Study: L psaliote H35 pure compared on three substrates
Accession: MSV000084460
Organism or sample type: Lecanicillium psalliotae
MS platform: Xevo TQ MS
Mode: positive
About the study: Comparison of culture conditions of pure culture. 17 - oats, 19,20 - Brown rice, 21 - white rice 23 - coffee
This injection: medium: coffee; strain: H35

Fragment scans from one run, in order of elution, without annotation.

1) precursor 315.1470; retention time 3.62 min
149.0969(25.7%)
242.0805(12.6%)
254.1113(19.8%)
255.1137(20.0%)
256.0926(12.7%)
270.1215(16.2%)
271.0604(18.2%)
274.1055(14.0%)
281.1920(12.8%)
286.1087(18.1%)
289.0699(75.7%)
296.1261(31.5%)
298.1039(26.1%)
298.1454(13.1%)
299.1413(15.0%)
299.2009(100.0%)
300.1214(44.3%)
300.1976(16.1%)

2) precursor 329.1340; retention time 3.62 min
221.0817(31.5%)
230.1152(31.5%)
254.1174(35.6%)
258.1119(48.3%)
268.1000(54.9%)
270.1155(70.4%)
282.1143(49.0%)
284.1304(35.7%)
286.1025(33.6%)
288.1205(38.7%)
300.1295(32.7%)
310.1039(81.7%)
311.1265(51.5%)
312.1228(100.0%)
312.1604(53.6%)
313.0852(48.7%)
313.1090(51.2%)
313.1494(33.1%)

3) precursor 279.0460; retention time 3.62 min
200.0716(13.6%)
201.0449(100.0%)
202.0511(12.1%)
234.0955(15.2%)
236.0720(12.7%)
236.0941(14.1%)
237.0971(32.8%)
238.0882(12.5%)
251.0701(12.8%)
251.1222(12.6%)
252.0975(16.4%)
260.0921(29.7%)
261.0925(18.4%)
262.1828(16.1%)
263.0886(17.8%)
264.0652(19.3%)
264.1082(27.3%)
264.1353(13.5%)

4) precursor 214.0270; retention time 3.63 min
160.0768(26.3%)
170.0613(27.7%)
171.0638(25.7%)
171.0851(35.3%)
172.0746(32.1%)
173.0721(84.2%)
174.0911(32.3%)
186.0915(65.3%)
187.0774(32.8%)
187.0908(50.7%)
188.0722(44.7%)
188.1086(42.7%)
189.1165(27.4%)
197.0676(26.1%)
198.0788(100.0%)
199.0649(58.0%)
199.0909(29.2%)
200.0710(34.9%)

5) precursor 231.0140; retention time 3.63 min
172.0737(53.0%)
173.0687(56.6%)
188.0733(90.4%)
188.0979(56.5%)
189.0798(48.2%)
189.0970(54.5%)
190.0643(66.4%)
191.0288(74.6%)
191.9956(75.8%)
202.0869(55.1%)
202.1135(54.4%)
203.0799(72.0%)
204.0990(83.8%)
213.1039(61.2%)
214.0864(66.8%)
215.0278(46.7%)
215.0731(84.4%)
216.1019(100.0%)

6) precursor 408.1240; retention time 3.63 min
281.0803(28.9%)
348.1142(38.7%)
351.1183(34.7%)
362.1385(34.4%)
364.1180(27.4%)
365.1553(28.7%)
366.1327(34.5%)
366.1749(39.1%)
380.1438(28.7%)
390.1375(41.5%)
390.1664(87.3%)
391.1335(100.0%)
392.1136(40.1%)
392.1409(79.3%)
392.1652(56.2%)
393.1422(36.8%)
393.1903(34.5%)
394.1182(61.5%)

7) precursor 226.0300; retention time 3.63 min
108.0441(26.9%)
183.0709(27.6%)
184.0797(49.5%)
185.0654(40.0%)
185.0776(36.7%)
186.0561(30.6%)
186.0844(54.5%)
198.0888(100.0%)
199.0679(30.7%)
199.0862(38.2%)
199.1001(31.3%)
200.0679(45.8%)
202.0872(28.7%)
210.0856(33.0%)
211.0797(40.5%)
212.0667(30.0%)
213.0764(51.3%)
222.7505(28.5%)

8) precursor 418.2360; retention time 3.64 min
87.0447(5.2%)
332.2238(2.7%)
340.2254(3.4%)
358.2387(100.0%)
359.2253(4.7%)
359.2403(17.8%)
360.2421(5.0%)
376.2477(68.2%)
377.2513(17.6%)
378.2515(2.7%)
399.1519(3.7%)
400.1592(6.6%)
400.2464(3.5%)
401.1424(5.3%)
402.1297(3.5%)
402.2007(3.2%)
404.1149(3.4%)
404.1527(3.5%)

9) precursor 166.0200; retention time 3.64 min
124.0731(8.1%)
126.0491(4.3%)
127.0520(5.8%)
133.0536(3.6%)
140.0513(4.7%)
140.0619(2.3%)
141.0509(2.6%)
141.0709(13.4%)
142.0707(3.0%)
148.0755(100.0%)
149.0790(11.6%)
151.0614(3.5%)
154.0723(2.7%)

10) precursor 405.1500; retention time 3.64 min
150.0917(52.5%)
247.1789(67.9%)
343.1187(40.3%)
344.1538(39.6%)
348.1157(46.0%)
358.1270(56.7%)
359.1472(40.6%)
363.1398(40.6%)
386.1620(50.0%)
387.1353(62.6%)
387.1638(43.0%)
388.1195(37.8%)
388.1541(58.2%)
389.1358(96.6%)
389.1744(39.2%)
390.1280(68.4%)
390.1577(100.0%)
391.1280(37.1%)

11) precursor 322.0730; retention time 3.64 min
202.0860(30.8%)
263.1115(25.6%)
276.1241(29.4%)
277.1079(37.0%)
279.1151(31.9%)
280.0959(26.2%)
282.1281(26.4%)
293.1063(28.4%)
294.1143(37.5%)
296.1242(25.3%)
304.1055(36.5%)
305.0975(33.4%)
305.1278(31.8%)
306.0944(25.0%)
306.1165(67.1%)
307.0674(30.6%)
308.1264(51.1%)
322.0693(100.0%)

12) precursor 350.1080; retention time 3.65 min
175.0373(66.3%)
177.0566(70.8%)
268.0960(47.3%)
284.0785(37.6%)
292.1003(65.2%)
307.1047(50.4%)
307.1552(38.1%)
308.1316(37.7%)
321.1292(39.2%)
324.1267(43.2%)
331.1119(37.5%)
332.0923(69.1%)
332.1221(55.7%)
332.1538(47.0%)
333.1242(58.6%)
334.1079(100.0%)
336.0897(46.1%)
336.1202(48.8%)
